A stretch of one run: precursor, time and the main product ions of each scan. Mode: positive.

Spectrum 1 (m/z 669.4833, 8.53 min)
667.9073   429 | 667.8078   392 | 667.7252   371 | 667.5064   403 | 667.4739   518 | 667.0800   465 | 666.9430   879 | 666.5519   366 | 666.4718   669 | 666.4111   335 | 665.4819   361 | 653.9236   424 | 653.4230   534 | 650.1078   502 | 649.1020   356 | 633.3981   387 | 631.6551   324 | 609.8925   356 | 564.7295   424 | 561.4037   403 | 469.9302   418 | 417.2239   601 | 387.2417   361 | 362.9257   371 | 303.1787   324 | 265.9667   999 | 226.9865   314 | 226.9517   429

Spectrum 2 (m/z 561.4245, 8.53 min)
559.5244   707 | 559.1528   724 | 542.3571   775 | 523.5263   758 | 515.8378   965 | 497.2379   844 | 493.3918   930 | 471.3761   844 | 467.8897   827 | 467.3177   689 | 457.3151   741 | 457.2572   672 | 421.8755   879 | 409.7673   724 | 392.3726   792 | 389.2451   689 | 385.2362   844 | 366.3140   724 | 347.2640   879 | 315.2105   758 | 309.3279   862 | 277.1349   707 | 267.0596   982 | 225.8853   672 | 212.1954   879 | 178.0527   862 | 155.0113   896 | 95.0666   999

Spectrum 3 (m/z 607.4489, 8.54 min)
605.5316   345 | 605.4330   999 | 605.2994   323 | 604.7467   338 | 604.5400   413 | 604.4127   368 | 597.3265   323 | 572.4064   338 | 564.0634   330 | 551.7945   391 | 419.3021   345 | 366.1389   345 | 363.2191   368 | 348.2468   330 | 321.1627   428 | 315.2846   315 | 291.1435   338 | 265.9753   330 | 253.8701   330 | 248.0704   345 | 205.2004   360 | 197.9779   345 | 197.0798   563 | 184.8916   338 | 181.0852   353 | 132.9873   323 | 129.9860   496 | 83.8707   330

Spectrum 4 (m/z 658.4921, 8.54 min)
656.5141   156 | 656.4671   162 | 655.4730   156 | 654.9846   156 | 654.4959   114 | 654.3231   99 | 646.9276   126 | 643.4147   100 | 643.1951   128 | 635.7525   104 | 634.7651   111 | 634.4237   194 | 580.9353   109 | 445.3169   114 | 403.2333   235 | 402.2325   273 | 401.2300   999 | 399.9006   104 | 387.2567   97 | 361.1880   156 | 347.2149   137 | 318.1719   178 | 317.1711   183 | 289.2397   102 | 226.9517   123 | 173.1548   138 | 151.0899   104 | 115.1145   105

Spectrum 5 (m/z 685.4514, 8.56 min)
683.5599   620 | 683.4913   999 | 683.1271   379 | 681.9714   358 | 681.8000   475 | 681.5554   469 | 681.4788   358 | 667.1022   351 | 665.1739   482 | 664.9211   338 | 663.4536   482 | 634.4799   345 | 632.0728   503 | 623.3956   455 | 502.3729   379 | 432.2852   551 | 431.2781   799 | 429.2720   448 | 401.2286   820 | 399.2027   448 | 391.2155   338 | 373.2432   345 | 317.1306   386 | 273.1794   372 | 267.1150   345 | 255.1233   345 | 167.1106   338 | 94.8612   393

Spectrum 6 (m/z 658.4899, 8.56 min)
656.9474   229 | 656.4832   301 | 656.4292   296 | 655.6771   147 | 655.4797   378 | 654.9493   445 | 654.4489   159 | 645.1552   132 | 643.4150   137 | 637.3985   154 | 637.1274   134 | 628.7225   134 | 590.4531   154 | 589.9090   137 | 589.4379   132 | 571.3920   201 | 487.3311   239 | 457.3183   139 | 429.2749   154 | 402.2315   276 | 401.2319   999 | 351.2145   162 | 317.1847   408 | 252.8749   229 | 231.1978   266 | 174.1552   132 | 173.1524   303 | 164.0731   149

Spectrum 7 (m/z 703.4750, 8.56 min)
701.5009   642 | 701.2027   133 | 701.0070   89 | 700.9479   214 | 700.7886   79 | 700.4872   90 | 699.5261   108 | 699.4697   93 | 690.7928   101 | 690.1921   109 | 682.7870   81 | 681.9299   91 | 681.7585   108 | 670.9789   146 | 670.4731   279 | 669.9658   780 | 669.5801   78 | 669.4646   999 | 668.9695   106 | 430.9116   203 | 362.9265   213 | 352.9310   83 | 325.2061   78 | 294.9444   138 | 277.2257   81 | 243.1743   86 | 226.9513   244 | 158.9603   111

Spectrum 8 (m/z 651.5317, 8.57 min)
649.6620   187 | 649.4966   592 | 649.4777   458 | 649.4410   999 | 648.8918   311 | 648.7599   404 | 648.4789   451 | 637.6495   211 | 635.1512   207 | 634.4247   177 | 631.7378   174 | 631.6690   197 | 631.3780   214 | 631.1481   224 | 628.4332   287 | 614.9024   167 | 612.4491   221 | 527.7534   177 | 518.9637   167 | 430.7774   167 | 369.8853   180 | 349.2347   197 | 335.2192   264 | 265.9552   231 | 170.9603   184 | 135.0847   177 | 129.9843   197 | 121.1107   170

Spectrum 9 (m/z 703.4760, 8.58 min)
701.9515   67 | 701.6948   65 | 701.4960   254 | 700.9519   66 | 700.7475   69 | 700.4969   108 | 700.1226   61 | 699.5145   70 | 691.2413   66 | 690.6902   79 | 690.2064   64 | 689.9421   91 | 680.8137   75 | 671.9698   62 | 671.4730   95 | 670.9766   91 | 670.4681   375 | 669.9664   706 | 669.4670   999 | 663.4540   60 | 430.9126   129 | 417.2241   96 | 365.1271   62 | 362.9302   198 | 310.0069   64 | 265.9686   75 | 226.9506   357 | 158.9606   84

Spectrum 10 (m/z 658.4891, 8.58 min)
656.9182   201 | 656.4710   311 | 655.4450   345 | 654.9366   564 | 646.9883   135 | 644.9055   140 | 643.4070   147 | 643.1599   131 | 642.8977   126 | 638.7195   126 | 634.4146   176 | 634.0590   126 | 621.1759   149 | 613.0496   129 | 607.3998   129 | 427.2967   183 | 403.2383   162 | 402.2278   255 | 401.2277   999 | 357.2327   133 | 317.1663   140 | 311.2257   169 | 272.2003   133 | 243.1754   167 | 233.1750   180 | 231.1972   171 | 185.1323   126 | 115.1101   208

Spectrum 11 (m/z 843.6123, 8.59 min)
841.9092   505 | 841.6794   209 | 841.5807   999 | 840.5095   241 | 826.0648   309 | 822.2299   249 | 819.5277   385 | 817.9004   225 | 817.2123   233 | 807.5745   225 | 774.5106   241 | 770.1628   209 | 734.1373   233 | 732.2257   233 | 693.2085   253 | 651.4016   249 | 647.4083   269 | 639.4132   257 | 606.5135   257 | 605.8820   221 | 559.8820   217 | 472.9231   225 | 423.1755   213 | 420.8592   217 | 401.9340   317 | 265.9600   609 | 226.9575   514 | 186.1267   209

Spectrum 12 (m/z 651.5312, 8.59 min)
649.9135   283 | 649.7531   251 | 649.6553   293 | 649.4725   855 | 649.4583   999 | 649.0974   404 | 648.7682   748 | 648.4471   400 | 647.9365   274 | 634.4296   274 | 634.0948   265 | 632.4877   274 | 632.1635   256 | 631.6677   260 | 630.5337   246 | 628.4365   270 | 628.1011   516 | 620.6506   260 | 614.6854   246 | 465.8188   251 | 418.2441   288 | 399.2162   316 | 371.0794   251 | 357.2327   260 | 340.2661   242 | 285.2728   246 | 227.9613   283 | 226.9520   455

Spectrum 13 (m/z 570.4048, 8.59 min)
568.4474   343 | 568.3837   358 | 567.3967   222 | 566.8948   252 | 552.2852   237 | 551.6918   242 | 546.1243   288 | 542.4359   242 | 531.2947   217 | 500.8674   217 | 437.9847   217 | 433.1663   257 | 431.2604   313 | 395.3089   237 | 362.9283   353 | 351.2890   227 | 339.1116   222 | 329.2493   217 | 321.1699   212 | 266.9632   288 | 243.2177   277 | 227.9553   232 | 226.9507   999 | 158.9638   706 | 137.0890   212

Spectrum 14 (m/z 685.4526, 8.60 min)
683.5258   305 | 683.4904   999 | 682.9950   422 | 681.6479   289 | 681.5641   294 | 668.1830   358 | 655.4278   310 | 653.6725   363 | 608.6852   273 | 570.0398   326 | 549.8253   331 | 433.2533   363 | 429.2815   502 | 419.9093   273 | 404.0113   273 | 403.2374   358 | 401.2283   625 | 397.2686   294 | 377.2322   358 | 342.2132   283 | 313.0114   267 | 283.1039   278 | 279.2027   289 | 265.1653   267 | 237.2415   278 | 217.1545   289 | 177.0829   278 | 173.0729   267

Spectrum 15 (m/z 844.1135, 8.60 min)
842.5635   643 | 842.2337   581 | 841.9298   296 | 841.6853   296 | 841.5881   754 | 841.5745   826 | 841.5511   999 | 840.5995   291 | 838.7260   265 | 837.5184   357 | 836.1148   301 | 822.5333   291 | 820.8651   306 | 819.8847   464 | 810.4164   367 | 776.5259   336 | 740.9693   286 | 667.2153   260 | 659.9156   275 | 505.4174   280 | 500.9121   357 | 430.9189   296 | 401.9330   382 | 362.9250   382 | 265.9661   444 | 226.9504   561 | 157.1430   265 | 129.9843   286

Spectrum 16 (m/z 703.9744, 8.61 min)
702.2111   69 | 701.4974   597 | 700.9535   96 | 700.4791   64 | 700.1290   89 | 690.1924   65 | 672.9911   66 | 670.9664   138 | 670.4640   351 | 669.9692   246 | 669.6678   74 | 669.4625   999 | 668.4535   78 | 663.4536   116 | 643.4174   63 | 639.2576   63 | 607.3976   133 | 495.2588   83 | 447.2487   63 | 431.9050   69 | 430.9160   219 | 417.2153   68 | 362.9238   155 | 304.9786   63 | 255.0535   75 | 227.9476   78 | 226.9526   238 | 158.9660   178

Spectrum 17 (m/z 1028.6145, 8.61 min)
1026.7368   62 | 1023.7264   55 | 1005.2630   55 | 1003.3346   54 | 686.4221   102 | 685.4304   231 | 653.1845   47 | 638.6494   47 | 495.9308   46 | 484.3478   52 | 367.1400   53 | 366.1845   48 | 366.1360   196 | 365.1363   999 | 363.2529   63 | 362.9238   54 | 362.2341   52 | 328.1210   48 | 301.2050   46 | 282.7293   54 | 270.9761   51 | 265.9622   48 | 252.9807   51 | 226.9508   95 | 175.0301   53 | 174.1918   46 | 158.9653   182 | 142.9028   46

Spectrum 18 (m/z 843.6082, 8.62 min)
842.0077   408 | 841.8972   425 | 841.5670   999 | 841.1194   194 | 841.0222   366 | 840.6459   322 | 840.5665   232 | 839.5931   228 | 839.5490   211 | 830.2652   207 | 821.9323   228 | 820.7582   190 | 819.8926   221 | 792.5084   187 | 784.2223   194 | 774.9719   190 | 773.0374   204 | 759.8885   194 | 745.5289   190 | 685.4381   201 | 585.3536   187 | 539.3883   211 | 362.9328   263 | 331.1756   245 | 270.9705   201 | 229.8026   201 | 226.9485   584 | 146.0148   183

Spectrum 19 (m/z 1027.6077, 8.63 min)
1025.7327   40 | 1024.7017   79 | 1023.7291   45 | 969.9301   42 | 685.4296   148 | 656.7828   41 | 602.1922   45 | 600.9241   41 | 488.8749   44 | 465.2183   40 | 376.9445   41 | 367.2826   68 | 367.1978   53 | 367.1464   73 | 366.1382   215 | 365.1347   999 | 362.9244   106 | 362.2691   41 | 361.2394   100 | 345.2180   46 | 315.2072   57 | 277.1795   44 | 263.1679   45 | 235.1236   40 | 234.9956   45 | 226.9515   113 | 158.9645   127 | 129.9888   44

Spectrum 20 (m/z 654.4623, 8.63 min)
652.9194   159 | 652.5165   173 | 652.4520   224 | 651.6791   182 | 651.5017   386 | 650.9476   162 | 638.9811   173 | 634.0793   148 | 629.4509   142 | 628.7764   213 | 628.4185   165 | 628.1294   221 | 620.4033   153 | 619.5318   153 | 551.8509   148 | 487.3021   148 | 450.9688   142 | 412.3745   150 | 411.3629   394 | 401.2292   999 | 395.2759   148 | 339.2489   219 | 267.1606   173 | 214.1560   185 | 185.1313   185 | 173.1570   139 | 115.0712   139 | 105.9255   145

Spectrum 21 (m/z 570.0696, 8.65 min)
567.6970   252 | 567.4424   400 | 567.4254   405 | 567.4156   336 | 567.3606   247 | 566.9107   242 | 565.1460   342 | 535.4100   258 | 522.8218   284 | 515.9783   237 | 499.3691   400 | 483.3375   268 | 418.3746   279 | 362.9268   258 | 319.2236   294 | 315.1814   237 | 307.2019   252 | 265.9691   284 | 241.2048   284 | 227.9575   352 | 226.9509   999 | 197.9700   294 | 136.1362   331 | 124.0855   294 | 99.8645   336

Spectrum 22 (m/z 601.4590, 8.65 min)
601.4518   205 | 599.4668   158 | 599.4357   83 | 598.3871   62 | 584.3968   61 | 575.3844   76 | 565.4013   87 | 538.3821   62 | 517.3932   68 | 500.3739   58 | 491.3978   58 | 470.3322   65 | 460.3543   62 | 348.2302   86 | 347.2196   65 | 343.2184   77 | 319.1801   93 | 318.1767   163 | 317.1728   999 | 316.8759   61 | 284.2629   58 | 217.0843   60 | 217.0140   61 | 185.9830   89 | 181.1576   58 | 180.8285   76 | 153.0986   72 | 82.1099   66

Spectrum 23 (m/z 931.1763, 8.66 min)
929.6591   778 | 929.0548   269 | 928.7308   269 | 928.6728   677 | 927.6357   889 | 913.2599   264 | 912.6183   264 | 912.5749   360 | 912.0884   274 | 901.1076   298 | 890.9695   264 | 867.8822   303 | 866.9158   327 | 864.4602   317 | 860.0847   264 | 845.1326   308 | 845.0823   336 | 685.4284   399 | 648.4515   269 | 566.8823   264 | 381.1414   274 | 273.1650   279 | 269.1513   264 | 268.9677   442 | 267.1563   999 | 265.9631   389 | 265.1401   413 | 226.9529   356

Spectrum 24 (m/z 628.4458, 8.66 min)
628.4460   999 | 626.6701   100 | 626.4991   96 | 626.4103   161 | 626.1027   107 | 625.4908   165 | 624.7351   92 | 609.3922   146 | 608.3862   111 | 607.9988   100 | 605.4077   115 | 598.3920   96 | 563.9269   100 | 550.9918   98 | 515.3145   92 | 499.3623   105 | 422.2314   94 | 413.2692   90 | 391.9319   86 | 376.2114   86 | 369.2318   88 | 355.1613   90 | 347.2160   201 | 345.2092   154 | 317.1691   145 | 226.9544   128 | 211.1627   94 | 122.9781   86

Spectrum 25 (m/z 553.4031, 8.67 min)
551.8651   75 | 551.7110   103 | 551.6783   87 | 551.6262   72 | 551.3503   123 | 496.5956   85 | 489.3325   103 | 471.3204   74 | 421.2349   67 | 385.2873   69 | 375.2747   74 | 369.1974   72 | 317.1804   83 | 315.1785   124 | 314.1860   193 | 313.8072   83 | 313.1790   999 | 312.9623   75 | 312.1598   87 | 309.8426   85 | 287.2009   83 | 263.2003   149 | 240.9592   65 | 212.2246   67 | 199.1357   82 | 184.0032   64 | 125.0576   64 | 46.0031   67

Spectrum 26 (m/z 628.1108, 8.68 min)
628.1017   999 | 626.0929   139 | 625.4616   550 | 625.1959   142 | 624.9291   150 | 624.7352   153 | 624.4614   167 | 612.1789   153 | 610.3892   165 | 610.0699   162 | 609.4021   173 | 606.7786   156 | 605.4185   136 | 604.7412   270 | 590.3973   145 | 561.4552   133 | 475.3527   156 | 460.2477   165 | 441.9185   167 | 416.2257   153 | 361.2358   131 | 350.2204   142 | 348.2211   187 | 347.2202   363 | 345.2016   250 | 323.2119   165 | 317.1680   329 | 216.9225   131

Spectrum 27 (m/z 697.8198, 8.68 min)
696.1232   484 | 695.8242   271 | 695.5750   375 | 695.5339   321 | 695.4903   362 | 695.4497   524 | 684.6802   303 | 681.9563   298 | 681.6863   389 | 681.4319   244 | 680.9544   307 | 679.1948   294 | 677.9427   307 | 676.5972   276 | 657.9200   267 | 657.6701   271 | 631.4406   353 | 584.3247   240 | 458.9091   294 | 445.3321   262 | 430.9105   303 | 416.2438   235 | 415.9499   258 | 362.9273   366 | 329.1666   249 | 265.1363   294 | 226.9508   999 | 112.0515   249

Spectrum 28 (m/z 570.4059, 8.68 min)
568.4744   286 | 568.4208   275 | 566.9013   345 | 564.2812   234 | 553.4172   298 | 552.6035   298 | 546.3339   327 | 509.3910   234 | 505.4490   286 | 502.3777   269 | 494.8113   286 | 451.5519   298 | 337.0935   240 | 329.2154   321 | 325.1884   245 | 319.2237   263 | 317.2123   240 | 294.9532   304 | 287.1234   263 | 265.9661   228 | 227.9525   292 | 226.9534   999 | 159.9676   245 | 158.9673   392 | 132.9874   315 | 129.9911   280 | 121.0977   292 | 107.9677   251

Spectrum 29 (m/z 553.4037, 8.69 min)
551.6295   65 | 551.3936   51 | 551.3282   41 | 550.6258   52 | 485.3685   59 | 448.3083   40 | 317.0460   58 | 316.1826   76 | 315.2273   42 | 315.1766   93 | 314.2362   119 | 314.1853   259 | 313.3002   38 | 313.1815   999 | 312.1757   92 | 298.3520   106 | 292.2410   40 | 290.6996   43 | 270.2739   37 | 263.1964   112 | 207.1395   46 | 193.1177   46 | 187.1484   46 | 181.0881   39 | 158.9707   70 | 147.0838   42 | 114.9838   61 | 46.9957   47

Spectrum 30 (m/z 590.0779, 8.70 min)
588.5320   556 | 588.4421   999 | 588.4017   426 | 587.8828   417 | 587.5409   773 | 587.4874   660 | 587.4230   817 | 587.3755   877 | 586.3853   617 | 577.1175   417 | 570.3858   443 | 570.0471   478 | 565.5482   573 | 565.0470   504 | 523.3785   460 | 511.2779   669 | 454.0614   504 | 421.3698   391 | 394.2109   417 | 393.9425   495 | 333.2273   495 | 333.1982   460 | 267.1608   521 | 215.1432   608 | 185.1326   426 | 150.0164   478 | 142.9368   756 | 139.0379   391

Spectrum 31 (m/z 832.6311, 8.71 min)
832.6204   999 | 830.5923   256 | 829.5742   395 | 828.5688   222 | 806.6850   382 | 805.8945   248 | 799.7247   218 | 777.1331   269 | 770.5500   336 | 761.5443   273 | 715.6720   210 | 664.5013   214 | 645.4776   243 | 642.6262   218 | 605.4188   214 | 560.9608   206 | 519.3312   281 | 488.2775   206 | 446.2644   206 | 388.1422   218 | 313.1955   206 | 312.2311   214 | 283.1644   239 | 242.9235   214 | 226.9541   457 | 186.1215   214 | 155.0685   231 | 107.0913   227

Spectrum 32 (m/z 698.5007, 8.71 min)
696.4801   248 | 696.0868   185 | 695.8717   189 | 695.7878   185 | 695.6746   189 | 695.4885   278 | 694.5269   235 | 682.6942   175 | 680.3476   189 | 679.4331   232 | 679.1843   212 | 673.4526   238 | 669.4656   255 | 631.5286   202 | 630.3796   172 | 609.7361   192 | 417.2203   271 | 397.3759   179 | 362.9248   513 | 359.2657   182 | 351.2969   175 | 328.8421   195 | 311.2948   179 | 226.9517   999 | 221.9695   172 | 217.1283   199 | 158.9628   294 | 109.0823   179

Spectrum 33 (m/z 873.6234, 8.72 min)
872.0490   255 | 871.6838   393 | 871.6055   999 | 871.5301   285 | 871.2512   307 | 871.2122   316 | 871.0850   605 | 870.9113   346 | 870.5761   242 | 869.5850   510 | 854.0012   303 | 853.5703   307 | 853.2227   393 | 852.2239   251 | 851.8755   251 | 847.8522   424 | 844.5846   389 | 844.0862   813 | 843.5912   808 | 839.5576   251 | 816.6903   316 | 792.5089   242 | 791.2050   242 | 646.4580   264 | 430.9115   588 | 362.9283   277 | 226.9554   666 | 191.1028   329

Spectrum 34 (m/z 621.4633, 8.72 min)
619.7549   264 | 619.4523   999 | 619.3094   140 | 602.4219   153 | 589.4411   134 | 585.9507   169 | 553.4360   121 | 433.3439   169 | 413.2168   124 | 383.2798   137 | 344.1401   121 | 314.1872   229 | 313.1768   198 | 312.3013   134 | 311.2975   121 | 297.2527   158 | 287.1706   121 | 226.9477   227 | 211.0977   132 | 182.1950   145 | 164.9187   121 | 162.1000   129 | 153.0962   127 | 147.1199   145 | 146.1038   119 | 135.1149   121 | 129.9877   124 | 124.0811   124

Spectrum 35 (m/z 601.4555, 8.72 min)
599.5262   33 | 599.4376   56 | 599.3849   40 | 598.6354   44 | 598.3876   38 | 424.2648   32 | 412.3632   72 | 411.3648   275 | 362.9144   33 | 345.2064   35 | 319.1933   58 | 318.1753   218 | 317.1711   999 | 315.1571   48 | 294.1682   35 | 265.9558   36 | 257.1955   45 | 232.0965   33 | 231.7785   33 | 211.8424   32 | 207.0507   37 | 198.1380   32 | 193.1895   31 | 164.7974   35 | 158.1018   31 | 157.1007   31 | 129.0745   41 | 68.8867   33

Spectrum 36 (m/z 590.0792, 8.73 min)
588.5027   516 | 588.3939   550 | 588.1286   696 | 587.4310   741 | 587.3949   999 | 584.8249   864 | 577.7434   539 | 573.1258   640 | 570.3859   595 | 570.0513   662 | 569.3235   516 | 567.0151   628 | 558.4954   662 | 511.2881   595 | 491.3142   572 | 325.7014   539 | 313.2615   516 | 301.2075   752 | 298.2787   550 | 287.2178   528 | 264.2111   505 | 249.1524   539 | 208.9551   617 | 198.0820   483 | 177.1624   494 | 165.1704   539

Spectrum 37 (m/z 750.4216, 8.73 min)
748.5304   107 | 747.5348   122 | 747.4998   155 | 734.7093   82 | 730.4679   88 | 725.5048   94 | 716.7363   90 | 712.3808   199 | 711.3829   551 | 710.4500   79 | 710.3806   366 | 709.5306   80 | 709.3773   999 | 706.4715   76 | 701.5118   84 | 695.3457   136 | 693.3364   443 | 689.9825   79 | 654.3036   91 | 643.4391   104 | 491.3016   87 | 403.2273   83 | 367.2144   96 | 343.1300   82 | 333.0721   92 | 331.1343   96 | 301.0327   75 | 233.0752   156

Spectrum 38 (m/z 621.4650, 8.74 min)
619.7398   280 | 619.5209   340 | 619.4486   999 | 617.4301   220 | 599.4139   285 | 531.4005   285 | 496.3606   245 | 474.7241   235 | 434.3469   260 | 433.3446   325 | 411.3667   240 | 387.2257   230 | 362.2380   380 | 353.6787   275 | 338.9178   245 | 286.7359   225 | 235.1297   230 | 219.0959   230 | 212.0740   265 | 210.1237   225 | 209.0782   250 | 189.1067   215 | 181.1094   245 | 171.9681   220 | 164.9244   240 | 156.1102   225 | 136.0758   255 | 132.9851   240

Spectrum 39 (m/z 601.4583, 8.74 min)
599.5039   57 | 599.4452   46 | 580.0541   46 | 412.3683   163 | 411.3618   381 | 347.2186   70 | 320.1996   69 | 319.2314   47 | 319.1812   54 | 318.1767   343 | 317.1720   999 | 315.1577   50 | 283.2646   47 | 273.2514   58 | 265.9658   111 | 235.0932   48 | 211.1519   48 | 191.0697   47 | 161.0332   46 | 158.9634   50 | 135.0848   49 | 128.0688   54 | 125.1332   44 | 121.0976   69 | 111.8873   50 | 107.0841   75 | 107.0624   52 | 57.0217   45

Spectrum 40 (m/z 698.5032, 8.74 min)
696.9576   276 | 696.4927   287 | 696.4359   452 | 695.9626   331 | 695.5336   569 | 695.2233   276 | 695.1289   292 | 694.9825   331 | 694.7806   270 | 694.4645   287 | 691.1685   331 | 685.4139   364 | 680.9023   386 | 679.4462   359 | 653.4286   270 | 643.4388   281 | 635.4272   353 | 493.9666   298 | 417.2372   458 | 385.2349   320 | 317.3964   298 | 311.2930   502 | 248.8009   370 | 235.1358   359 | 226.9512   999 | 158.9650   662 | 105.0840   309

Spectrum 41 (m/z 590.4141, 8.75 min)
588.4326   386 | 588.3984   261 | 588.1408   324 | 587.9352   284 | 587.8872   414 | 587.6263   999 | 587.5613   307 | 587.4225   579 | 576.3626   307 | 574.6118   272 | 571.0435   256 | 570.7419   256 | 570.3918   409 | 570.0590   335 | 559.7977   295 | 554.4748   256 | 539.2452   256 | 529.2801   256 | 521.3132   261 | 385.2560   278 | 335.2703   307 | 332.1860   250 | 309.3247   256 | 305.1686   352 | 294.9496   272 | 287.1938   256 | 247.8326   295 | 142.9371   863

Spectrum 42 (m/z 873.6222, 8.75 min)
872.1029   447 | 871.6597   881 | 871.5995   735 | 871.0485   317 | 870.6364   429 | 869.8258   306 | 869.6280   441 | 865.8387   323 | 861.2922   364 | 855.5627   306 | 854.2275   500 | 850.8307   317 | 847.3887   358 | 844.6070   329 | 844.0911   999 | 843.5889   934 | 837.0640   476 | 831.2918   311 | 764.5546   388 | 755.1361   311 | 751.0013   358 | 597.3708   382 | 547.4359   329 | 469.9211   623 | 430.9062   335 | 429.2559   300 | 362.9283   952 | 226.9513   605

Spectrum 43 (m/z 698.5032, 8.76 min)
696.9761   314 | 696.7876   469 | 696.7020   320 | 696.5669   370 | 696.4517   806 | 695.5287   408 | 695.2310   320 | 694.7172   348 | 689.2111   386 | 682.0855   375 | 680.1756   326 | 679.9215   348 | 679.4393   320 | 679.1926   326 | 675.7744   337 | 669.0089   348 | 668.2192   348 | 661.5013   320 | 653.8044   314 | 646.4067   314 | 633.4558   364 | 629.4778   314 | 430.9185   464 | 417.2214   447 | 362.9233   988 | 333.1651   430 | 239.1213   364 | 226.9514   999

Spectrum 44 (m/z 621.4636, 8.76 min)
619.4972   740 | 619.4513   999 | 618.4522   427 | 618.4012   381 | 617.4688   358 | 586.9470   343 | 523.8085   358 | 503.8314   404 | 474.1082   328 | 470.9229   336 | 467.6790   412 | 426.1424   343 | 375.2358   396 | 363.2088   580 | 363.1694   343 | 361.2298   374 | 359.1031   320 | 341.2867   374 | 334.2950   419 | 326.0601   320 | 311.8654   419 | 267.9476   374 | 226.9505   404 | 212.0912   396 | 211.0921   358 | 178.1668   419 | 140.0855   404 | 57.9535   358

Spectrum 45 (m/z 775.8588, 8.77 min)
775.8530   857 | 774.2299   279 | 773.5550   999 | 773.3645   289 | 773.1624   362 | 772.5453   328 | 759.4551   255 | 754.1595   259 | 753.8221   294 | 695.4302   269 | 665.3260   308 | 652.3561   279 | 644.4316   318 | 643.4288   734 | 641.4765   259 | 558.4478   264 | 550.6740   245 | 457.3508   289 | 417.3377   264 | 379.1947   255 | 354.2584   274 | 353.0616   255 | 265.9604   666 | 233.9145   245 | 226.9538   886 | 209.0813   259 | 184.0690   392 | 158.9637   269

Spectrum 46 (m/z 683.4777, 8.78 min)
681.6051   371 | 681.5292   999 | 681.4833   320 | 680.4885   462 | 680.1860   302 | 680.0460   348 | 679.7089   434 | 668.9370   297 | 667.9035   302 | 660.4314   325 | 628.7722   331 | 613.3204   320 | 545.2137   297 | 531.3130   371 | 515.4540   291 | 510.0639   308 | 509.3905   308 | 401.2296   525 | 387.2525   285 | 385.6501   302 | 379.2063   297 | 269.0946   434 | 265.9656   411 | 248.1080   308 | 226.9465   514 | 175.9547   297 | 158.9644   651 | 115.1116   297

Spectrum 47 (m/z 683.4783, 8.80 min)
681.7324   407 | 681.5202   975 | 681.1250   575 | 680.5430   887 | 680.4973   487 | 679.7089   456 | 669.6314   400 | 668.4278   519 | 667.9208   551 | 660.4927   456 | 656.7111   456 | 645.9164   407 | 645.1585   503 | 532.9094   407 | 501.9895   400 | 430.9094   400 | 402.2233   511 | 401.2293   999 | 395.3602   711 | 364.9831   400 | 311.2055   463 | 296.1426   471 | 264.1913   416 | 243.1790   416 | 239.1227   487 | 226.9488   391 | 107.9035   416 | 49.0768   416

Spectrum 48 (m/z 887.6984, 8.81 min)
885.6323   552 | 885.5905   999 | 883.6149   446 | 870.2262   492 | 863.5339   424 | 850.5399   424 | 839.4872   545 | 837.5812   401 | 832.8168   424 | 828.5240   424 | 815.2065   492 | 790.1862   530 | 633.4180   484 | 633.3643   424 | 631.4084   454 | 630.3997   552 | 629.4025   598 | 617.4238   469 | 605.9062   394 | 599.3849   583 | 447.3145   394 | 341.2057   439 | 334.1712   409 | 232.9088   461 | 226.9548   590 | 164.9181   560 | 122.0359   454 | 111.0474   976

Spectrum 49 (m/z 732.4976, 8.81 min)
732.5084   147 | 730.5756   86 | 730.4978   82 | 730.4716   88 | 729.5203   164 | 728.4991   69 | 717.4702   86 | 716.2136   79 | 715.6953   91 | 714.4584   72 | 706.4811   69 | 703.4835   75 | 700.9651   150 | 699.9963   265 | 699.4895   406 | 698.9877   538 | 698.4882   999 | 697.9721   99 | 697.4957   81 | 654.7809   71 | 650.1432   80 | 479.3260   70 | 458.3634   67 | 401.9312   71 | 309.0167   74 | 268.9282   89 | 265.9673   94 | 226.9489   270

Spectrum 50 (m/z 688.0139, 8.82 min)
686.5050   165 | 686.4365   738 | 686.1031   377 | 685.5123   377 | 685.4323   999 | 684.9598   330 | 684.4926   253 | 684.4591   190 | 683.9648   217 | 669.1837   165 | 659.2103   160 | 619.4907   344 | 617.4188   201 | 590.1019   176 | 517.5600   173 | 487.3128   209 | 430.2655   209 | 405.2191   154 | 402.2383   264 | 401.2334   382 | 346.2567   154 | 280.9897   151 | 244.1800   165 | 226.9599   294 | 214.1575   267 | 185.1331   151 | 173.1531   250 | 115.1149   300

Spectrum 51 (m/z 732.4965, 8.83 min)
732.4965   311 | 730.2570   85 | 729.8200   78 | 729.5206   190 | 728.9625   85 | 728.5706   78 | 728.5109   80 | 707.7860   80 | 702.9650   78 | 699.9954   260 | 699.4890   624 | 698.9935   602 | 698.4831   999 | 694.4579   88 | 682.1838   87 | 666.5820   78 | 573.4343   78 | 554.3852   77 | 498.8922   105 | 430.9043   166 | 421.2343   80 | 362.9203   118 | 271.1077   75 | 265.9622   109 | 227.9475   108 | 226.9520   186 | 175.9704   81 | 158.9626   75

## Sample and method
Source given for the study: LapTop
Instrument: maXis
Study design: 47 runs from 96-well plate positions, measured on a maXis instrument.
Data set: LapTop v2
